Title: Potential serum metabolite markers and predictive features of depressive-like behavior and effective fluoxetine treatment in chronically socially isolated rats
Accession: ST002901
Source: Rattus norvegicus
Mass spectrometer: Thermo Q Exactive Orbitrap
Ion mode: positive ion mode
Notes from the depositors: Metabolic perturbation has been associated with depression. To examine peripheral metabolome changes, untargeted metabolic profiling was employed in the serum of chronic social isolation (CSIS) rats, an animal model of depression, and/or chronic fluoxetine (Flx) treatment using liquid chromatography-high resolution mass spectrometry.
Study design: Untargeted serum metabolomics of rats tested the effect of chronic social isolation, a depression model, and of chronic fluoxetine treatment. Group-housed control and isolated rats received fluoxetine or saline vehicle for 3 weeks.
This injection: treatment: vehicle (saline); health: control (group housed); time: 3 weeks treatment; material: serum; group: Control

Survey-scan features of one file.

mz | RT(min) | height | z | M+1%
118.086 | 2.71 | 6.5e5 | - | -
240.078 | 2.71 | 5.6e5 | - | -
598.430 | 2.71 | 5.0e5 | 1 | 34
108.048 | 2.71 | 4.7e5 | - | -
373.134 | 2.71 | 4.5e5 | - | -
90.037 | 2.71 | 4.0e5 | - | -
144.065 | 2.71 | 2.4e5 | - | -
172.040 | 2.71 | 2.0e5 | - | -
405.372 | 2.71 | 1.9e5 | - | -
210.148 | 2.71 | 1.8e5 | - | -
375.130 | 2.71 | 1.5e5 | - | -
430.375 | 2.71 | 1.0e5 | - | -
601.264 | 2.71 | 8.1e4 | - | -
384.120 | 2.71 | 5.8e4 | - | -
212.149 | 2.71 | 5.3e4 | - | -
151.056 | 2.71 | 4.9e4 | - | -
398.099 | 2.71 | 4.7e4 | - | -
100.039 | 2.71 | 4.3e4 | - | -
447.382 | 2.71 | 3.9e4 | - | -
100.112 | 2.71 | 3.9e4 | - | -
480.211 | 2.71 | 3.5e4 | - | -
151.096 | 2.71 | 3.5e4 | - | -
97.039 | 2.71 | 3.2e4 | - | -
201.102 | 2.71 | 3.2e4 | - | -
362.180 | 2.71 | 2.5e4 | - | -
175.131 | 2.71 | 2.5e4 | - | -
178.122 | 2.71 | 2.2e4 | - | -
356.352 | 2.71 | 2.0e4 | - | -
83.076 | 2.71 | 1.8e4 | - | -
147.076 | 2.76 | 1.4e6 | - | -
129.066 | 2.76 | 7.5e5 | - | -
251.084 | 2.76 | 5.0e5 | - | -
127.039 | 2.76 | 2.7e5 | - | -
255.133 | 2.76 | 2.5e5 | - | -
87.055 | 2.76 | 1.6e5 | - | -
247.074 | 2.76 | 6.8e4 | - | -
301.175 | 2.76 | 5.8e4 | - | -
255.112 | 2.76 | 5.8e4 | - | -
142.086 | 2.76 | 5.2e4 | - | -
209.128 | 2.76 | 5.1e4 | - | -
222.067 | 2.76 | 4.2e4 | - | -
227.102 | 2.76 | 3.4e4 | - | -
175.086 | 2.76 | 2.6e4 | - | -
121.039 | 2.76 | 2.6e4 | - | -
163.050 | 2.82 | 9.1e5 | - | -
140.034 | 2.82 | 4.6e5 | - | -
245.095 | 2.82 | 2.4e5 | - | -
249.090 | 2.82 | 1.7e5 | - | -
242.075 | 2.82 | 1.6e5 | - | -
181.097 | 2.82 | 1.4e5 | - | -
228.195 | 2.82 | 1.1e5 | 1 | 16
229.118 | 2.82 | 9.6e4 | - | -
124.075 | 2.82 | 9.5e4 | - | -
173.085 | 2.82 | 7.9e4 | - | -
174.076 | 2.82 | 7.8e4 | - | -
152.070 | 2.82 | 7.4e4 | - | -
267.171 | 2.82 | 3.5e4 | - | -
369.352 | 2.82 | 3.5e4 | - | -
123.080 | 2.82 | 3.2e4 | - | -
71.060 | 2.82 | 2.5e4 | - | -
131.089 | 2.82 | 2.4e4 | - | -
136.076 | 2.82 | 2.3e4 | - | -
442.206 | 2.82 | 2.0e4 | - | -
276.126 | 2.87 | 2.7e5 | - | -
204.086 | 2.87 | 1.7e5 | - | -
570.399 | 2.87 | 1.6e5 | - | -
350.268 | 2.87 | 1.4e5 | 1 | 21
176.091 | 2.87 | 8.7e4 | - | -
220.118 | 2.87 | 6.1e4 | - | -
272.185 | 2.87 | 5.4e4 | - | -
182.081 | 2.87 | 4.9e4 | - | -
338.341 | 2.87 | 4.7e4 | - | -
83.040 | 2.87 | 4.7e4 | - | -
246.133 | 2.87 | 4.7e4 | - | -
144.982 | 2.93 | 1.4e6 | 1 | 5
213.123 | 2.93 | 1.2e6 | - | -
148.039 | 2.93 | 7.4e5 | - | -
146.060 | 2.93 | 5.4e5 | - | -
414.130 | 2.93 | 4.9e5 | 1 | 24
175.107 | 2.93 | 4.7e5 | - | -
208.096 | 2.93 | 4.0e5 | - | -
171.076 | 2.93 | 4.0e5 | - | -
74.096 | 2.93 | 3.8e5 | - | -
199.107 | 2.93 | 3.5e5 | - | -
154.086 | 2.93 | 3.0e5 | - | -
170.117 | 2.93 | 2.6e5 | - | -
126.018 | 2.93 | 2.6e5 | - | -
207.076 | 2.93 | 2.3e5 | - | -
148.075 | 2.93 | 2.2e5 | - | -
652.409 | 2.93 | 1.7e5 | - | -
70.065 | 2.93 | 1.6e5 | - | -
440.193 | 2.93 | 1.5e5 | - | -
177.054 | 2.93 | 1.4e5 | - | -
112.050 | 2.93 | 1.2e5 | - | -
214.107 | 2.93 | 9.4e4 | - | -
112.075 | 2.93 | 8.9e4 | - | -
83.068 | 2.93 | 8.5e4 | - | -
88.112 | 2.93 | 7.7e4 | - | -
158.081 | 2.93 | 6.5e4 | - | -
138.055 | 2.93 | 5.7e4 | - | -
83.081 | 2.93 | 5.5e4 | - | -
204.123 | 2.93 | 5.0e4 | - | -
103.955 | 2.93 | 4.6e4 | - | -
120.065 | 2.98 | 1.0e6 | - | -
163.058 | 2.98 | 7.7e5 | - | -
60.045 | 2.98 | 5.5e5 | - | -
116.053 | 2.98 | 4.8e5 | - | -
145.031 | 2.98 | 3.3e5 | - | -
165.062 | 2.98 | 2.5e5 | - | -
558.311 | 2.98 | 1.3e5 | - | -
136.063 | 2.98 | 7.0e4 | - | -
317.061 | 3.04 | 1.6e6 | - | -
454.209 | 3.04 | 1.1e6 | - | -
168.061 | 3.04 | 5.7e5 | - | -
326.377 | 3.04 | 4.4e5 | - | -
237.105 | 3.04 | 3.9e5 | - | -
167.068 | 3.04 | 3.5e5 | - | -
456.206 | 3.04 | 3.0e5 | - | -
203.102 | 3.04 | 2.6e5 | - | -
119.056 | 3.04 | 8.9e4 | - | -
357.157 | 3.09 | 4.4e5 | - | -
64.016 | 3.09 | 3.2e5 | - | -
151.030 | 3.14 | 1.2e6 | 1 | 10
115.053 | 3.14 | 9.4e5 | 1 | 15
129.070 | 3.14 | 9.2e5 | - | -
153.069 | 3.14 | 8.1e5 | - | -
141.010 | 3.14 | 7.0e5 | - | -
154.077 | 3.14 | 5.2e5 | - | -
251.121 | 3.14 | 5.1e5 | - | -
416.109 | 3.14 | 3.4e5 | 1 | 26
138.994 | 3.14 | 3.3e5 | - | -
142.023 | 3.14 | 2.9e5 | - | -
118.065 | 3.14 | 2.9e5 | - | -
248.083 | 3.14 | 2.7e5 | - | -
144.056 | 3.14 | 2.1e5 | - | -
114.010 | 3.14 | 1.7e5 | - | -
137.014 | 3.14 | 1.7e5 | - | -
60.274 | 3.14 | 1.6e5 | - | -
167.039 | 3.14 | 1.6e5 | - | -
138.009 | 3.14 | 1.6e5 | - | -
641.219 | 3.14 | 1.4e5 | - | -
140.991 | 3.14 | 1.3e5 | - | -
125.008 | 3.14 | 1.3e5 | - | -
127.053 | 3.14 | 1.2e5 | - | -
154.041 | 3.14 | 1.1e5 | - | -
84.066 | 3.14 | 1.1e5 | - | -
67.053 | 3.14 | 7.3e4 | - | -
721.210 | 3.20 | 1.5e6 | 1 | 42
128.062 | 3.20 | 1.5e6 | - | -
241.093 | 3.20 | 1.4e6 | - | -
239.089 | 3.20 | 1.0e6 | - | -
475.190 | 3.20 | 9.4e5 | 1 | 27
60.023 | 3.20 | 8.6e5 | - | -
115.054 | 3.20 | 7.9e5 | - | -
140.026 | 3.20 | 6.9e5 | - | -
83.058 | 3.20 | 6.0e5 | - | -
116.061 | 3.20 | 5.2e5 | - | -
168.080 | 3.20 | 4.8e5 | - | -
143.085 | 3.20 | 4.6e5 | - | -
143.007 | 3.20 | 3.1e5 | - | -
130.077 | 3.20 | 3.0e5 | - | -
237.091 | 3.20 | 2.9e5 | - | -
144.093 | 3.20 | 2.8e5 | - | -
172.088 | 3.20 | 2.2e5 | - | -
719.191 | 3.20 | 2.0e5 | - | -
101.037 | 3.20 | 1.9e5 | - | -
141.069 | 3.20 | 1.6e5 | - | -
185.120 | 3.20 | 1.4e5 | - | -
155.081 | 3.20 | 1.2e5 | - | -
149.014 | 3.20 | 1.1e5 | - | -
495.652 | 3.20 | 1.0e5 | - | -
83.053 | 3.20 | 1.0e5 | - | -
83.070 | 3.20 | 7.9e4 | - | -
83.058 | 3.25 | 5.7e5 | - | -
267.115 | 3.25 | 5.5e5 | - | -
238.143 | 3.25 | 3.0e5 | - | -
238.003 | 3.25 | 2.4e5 | - | -
83.056 | 3.25 | 1.9e5 | - | -
83.065 | 3.25 | 1.3e5 | - | -
130.065 | 3.25 | 1.3e5 | - | -
264.053 | 3.30 | 9.0e5 | - | -
130.159 | 3.30 | 3.2e5 | - | -
137.046 | 3.36 | 8.3e5 | - | -
102.065 | 3.36 | 8.2e5 | - | -
368.424 | 3.36 | 7.5e5 | - | -
177.046 | 3.36 | 3.5e5 | - | -
205.041 | 3.36 | 3.3e5 | - | -
142.077 | 3.36 | 1.4e5 | - | -
222.068 | 3.36 | 5.6e4 | - | -
170.117 | 3.41 | 3.6e5 | 1 | 14
152.070 | 3.41 | 3.2e5 | - | -
640.440 | 3.47 | 1.1e6 | 1 | 39
227.102 | 3.47 | 4.4e5 | - | -
280.048 | 3.47 | 2.6e5 | - | -
102.070 | 3.47 | 2.2e5 | - | -
267.133 | 3.47 | 2.0e5 | - | -
350.268 | 3.47 | 1.7e5 | - | -
289.139 | 3.47 | 8.7e4 | - | -
170.081 | 3.47 | 7.5e4 | - | -
447.381 | 3.47 | 5.7e4 | - | -
127.050 | 3.47 | 5.5e4 | - | -
284.330 | 3.52 | 1.4e6 | 1 | 22
102.062 | 3.52 | 2.8e5 | - | -
429.371 | 3.52 | 1.5e5 | - | -
363.067 | 3.52 | 1.3e5 | - | -
102.072 | 3.52 | 1.3e5 | - | -
250.459 | 3.52 | 1.0e5 | - | -
335.021 | 3.52 | 7.4e4 | - | -
119.523 | 3.52 | 6.6e4 | - | -
154.990 | 3.52 | 5.2e4 | - | -
146.081 | 3.52 | 3.4e4 | - | -
206.073 | 3.57 | 1.4e6 | 1 | 17
126.018 | 3.57 | 8.3e5 | - | -
165.010 | 3.57 | 7.3e5 | - | -
189.046 | 3.57 | 7.2e5 | - | -
103.063 | 3.57 | 7.0e5 | - | -
270.315 | 3.57 | 3.1e5 | - | -
167.007 | 3.57 | 2.7e5 | - | -
153.069 | 3.57 | 2.5e5 | - | -
140.026 | 3.57 | 2.0e5 | - | -
390.336 | 3.57 | 1.7e5 | - | -
846.486 | 3.57 | 1.3e5 | - | -
82.042 | 3.57 | 5.4e4 | - | -
121.028 | 3.62 | 1.1e6 | 1 | 8
224.072 | 3.62 | 8.0e5 | - | -
363.209 | 3.62 | 6.2e5 | - | -
196.060 | 3.62 | 5.8e5 | - | -
225.081 | 3.62 | 4.9e5 | - | -
253.048 | 3.62 | 4.8e5 | - | -
402.130 | 3.62 | 2.7e5 | - | -
191.043 | 3.62 | 2.2e5 | - | -
61.027 | 3.62 | 2.1e5 | - | -
194.117 | 3.62 | 1.1e5 | - | -
612.408 | 3.62 | 9.6e4 | - | -
488.062 | 3.62 | 9.0e4 | - | -
404.127 | 3.62 | 8.3e4 | - | -
300.252 | 3.62 | 7.4e4 | - | -
294.063 | 3.68 | 4.3e5 | - | -
244.027 | 3.68 | 4.0e5 | - | -
244.190 | 3.68 | 2.7e5 | - | -
342.336 | 3.68 | 2.4e5 | - | -
134.060 | 3.68 | 1.6e5 | - | -
214.253 | 3.73 | 1.6e6 | - | -
151.061 | 3.73 | 8.3e5 | - | -
272.294 | 3.73 | 6.5e5 | - | -
144.065 | 3.73 | 5.1e5 | - | -
299.159 | 3.73 | 4.5e5 | - | -
281.149 | 3.73 | 3.8e5 | - | -
64.569 | 3.79 | 1.1e6 | - | -
219.174 | 3.79 | 3.9e5 | - | -
61.052 | 3.79 | 3.9e5 | - | -
60.044 | 3.79 | 3.7e5 | - | -
98.060 | 3.79 | 3.5e5 | - | -
105.042 | 3.79 | 3.0e5 | - | -
71.085 | 3.79 | 1.2e5 | - | -
244.263 | 3.84 | 1.0e6 | - | -
84.057 | 3.84 | 7.4e5 | - | -
131.016 | 3.84 | 1.2e5 | - | -
441.213 | 3.90 | 1.4e6 | - | -
254.093 | 3.90 | 1.4e6 | - | -
164.052 | 3.90 | 1.3e6 | - | -
147.091 | 3.90 | 7.5e5 | - | -
130.159 | 3.90 | 5.9e5 | - | -
212.237 | 3.90 | 5.7e5 | - | -
105.069 | 3.90 | 4.9e5 | - | -
256.090 | 3.90 | 4.6e5 | - | -
77.038 | 3.90 | 4.0e5 | - | -
224.103 | 3.90 | 3.7e5 | - | -
120.080 | 3.90 | 3.0e5 | - | -
118.065 | 3.90 | 2.4e5 | - | -
191.063 | 3.90 | 2.3e5 | - | -
83.051 | 3.90 | 9.8e4 | - | -
102.037 | 3.90 | 9.1e4 | - | -
115.050 | 3.95 | 1.5e6 | - | -
257.112 | 3.95 | 8.9e5 | - | -
112.050 | 3.95 | 8.0e5 | - | -
154.061 | 3.95 | 6.7e5 | - | -
149.071 | 3.95 | 2.7e5 | - | -
122.096 | 3.95 | 2.6e5 | - | -
138.055 | 3.95 | 2.1e5 | - | -
126.055 | 3.95 | 1.7e5 | - | -
90.055 | 4.01 | 1.1e6 | - | -
239.097 | 4.01 | 1.1e6 | - | -
286.102 | 4.01 | 6.7e5 | - | -
83.052 | 4.01 | 1.0e5 | - | -
83.040 | 4.01 | 9.9e4 | - | -
83.080 | 4.01 | 7.4e4 | - | -
141.102 | 4.01 | 6.2e4 | - | -
163.030 | 4.06 | 1.4e6 | 1 | 14
152.026 | 4.06 | 1.3e6 | - | -
189.046 | 4.06 | 1.2e6 | - | -
165.010 | 4.06 | 1.1e6 | - | -
165.046 | 4.06 | 8.9e5 | - | -
128.062 | 4.06 | 8.0e5 | 1 | 13
151.031 | 4.06 | 6.2e5 | - | -
237.105 | 4.06 | 6.1e5 | - | -
60.023 | 4.06 | 4.5e5 | - | -
154.023 | 4.06 | 4.3e5 | - | -
129.070 | 4.06 | 4.2e5 | - | -
115.053 | 4.06 | 3.8e5 | - | -
140.026 | 4.06 | 3.8e5 | - | -
141.010 | 4.06 | 3.6e5 | - | -
167.007 | 4.06 | 3.5e5 | - | -
191.043 | 4.06 | 3.4e5 | - | -
153.069 | 4.06 | 3.0e5 | - | -
154.077 | 4.06 | 2.9e5 | - | -
168.080 | 4.06 | 2.9e5 | - | -
402.393 | 4.06 | 2.1e5 | - | -
138.994 | 4.06 | 2.0e5 | - | -
101.071 | 4.06 | 1.8e5 | - | -
143.085 | 4.06 | 1.7e5 | - | -
144.093 | 4.06 | 1.4e5 | - | -
162.055 | 4.06 | 1.2e5 | - | -
495.651 | 4.06 | 1.0e5 | - | -
248.083 | 4.06 | 1.0e5 | - | -
177.046 | 4.06 | 9.0e4 | - | -
83.067 | 4.06 | 8.5e4 | - | -
83.080 | 4.06 | 6.2e4 | - | -
356.351 | 4.11 | 9.1e5 | 1 | 20
219.094 | 4.11 | 8.9e5 | - | -
241.093 | 4.11 | 8.4e5 | - | -
238.079 | 4.11 | 7.9e5 | - | -
400.377 | 4.11 | 5.3e5 | 1 | 28
64.016 | 4.11 | 3.7e5 | - | -
358.367 | 4.11 | 3.7e5 | - | -
181.053 | 4.11 | 3.6e5 | - | -
238.195 | 4.11 | 2.6e5 | - | -
242.247 | 4.11 | 2.1e5 | - | -
238.126 | 4.11 | 2.0e5 | - | -
428.372 | 4.11 | 2.0e5 | - | -
737.392 | 4.11 | 1.5e5 | - | -
444.403 | 4.11 | 1.1e5 | - | -
137.014 | 4.11 | 1.1e5 | - | -
163.042 | 4.11 | 9.4e4 | - | -
63.044 | 4.11 | 4.0e4 | - | -
517.329 | 4.17 | 1.2e6 | 1 | 33
83.057 | 4.17 | 6.5e5 | - | -
464.282 | 4.17 | 5.8e5 | 1 | 27
418.388 | 4.17 | 4.5e5 | 1 | 30
288.154 | 4.17 | 1.3e5 | - | -
137.071 | 4.17 | 7.4e4 | - | -
500.303 | 4.22 | 9.5e5 | 1 | 24
402.357 | 4.22 | 6.2e5 | - | -
449.246 | 4.22 | 3.2e5 | 1 | 24
402.130 | 4.22 | 2.6e5 | 1 | 19
482.292 | 4.22 | 2.6e5 | 1 | 26
522.285 | 4.22 | 1.5e5 | - | -
647.338 | 4.22 | 1.4e5 | - | -
390.357 | 4.28 | 1.5e6 | 1 | 23
150.055 | 4.28 | 6.2e5 | 1 | 8
168.065 | 4.28 | 5.7e5 | - | -
400.115 | 4.28 | 4.3e5 | 1 | 20
267.116 | 4.28 | 3.6e5 | 1 | 14
230.175 | 4.28 | 2.4e5 | - | -
174.076 | 4.28 | 8.8e4 | - | -
74.060 | 4.28 | 6.4e4 | - | -
120.065 | 4.28 | 5.2e4 | - | -
184.169 | 4.28 | 4.7e4 | - | -
139.123 | 4.28 | 4.2e4 | - | -
628.403 | 4.28 | 3.6e4 | - | -
204.087 | 4.28 | 2.8e4 | - | -
145.069 | 4.28 | 2.6e4 | - | -
211.108 | 4.28 | 2.5e4 | - | -
205.133 | 4.33 | 2.7e5 | - | -
272.258 | 4.33 | 2.4e5 | - | -
531.308 | 4.33 | 1.7e5 | 1 | 23
191.063 | 4.33 | 1.2e5 | - | -
83.068 | 4.33 | 8.3e4 | - | -
146.060 | 4.33 | 8.2e4 | - | -
75.575 | 4.33 | 6.4e4 | - | -
120.081 | 4.33 | 6.1e4 | - | -
242.011 | 4.33 | 5.7e4 | - | -
197.074 | 4.33 | 5.4e4 | - | -
206.102 | 4.33 | 3.4e4 | - | -
232.154 | 4.39 | 1.2e5 | - | -
235.089 | 4.39 | 9.2e4 | - | -
251.077 | 4.39 | 8.1e4 | - | -
214.216 | 4.39 | 5.9e4 | - | -
236.022 | 4.39 | 5.9e4 | - | -
63.274 | 4.39 | 5.3e4 | - | -
132.081 | 4.39 | 4.5e4 | - | -
220.081 | 4.39 | 4.4e4 | - | -
505.193 | 4.39 | 4.3e4 | - | -
149.042 | 4.39 | 2.3e4 | - | -
86.096 | 4.44 | 5.0e5 | - | -
105.042 | 4.44 | 3.3e5 | - | -
256.263 | 4.44 | 2.7e5 | - | -
137.046 | 4.44 | 1.9e5 | - | -
68.567 | 4.44 | 1.8e5 | - | -
79.574 | 4.44 | 1.2e5 | - | -
414.336 | 4.44 | 9.8e4 | - | -
217.056 | 4.44 | 8.3e4 | - | -
233.113 | 4.44 | 8.1e4 | - | -
174.051 | 4.44 | 6.8e4 | - | -
79.990 | 4.44 | 6.5e4 | - | -
300.289 | 4.44 | 5.6e4 | - | -
371.370 | 4.44 | 4.4e4 | - | -
129.138 | 4.44 | 3.3e4 | - | -
83.049 | 4.44 | 3.3e4 | - | -
94.065 | 4.44 | 3.1e4 | - | -
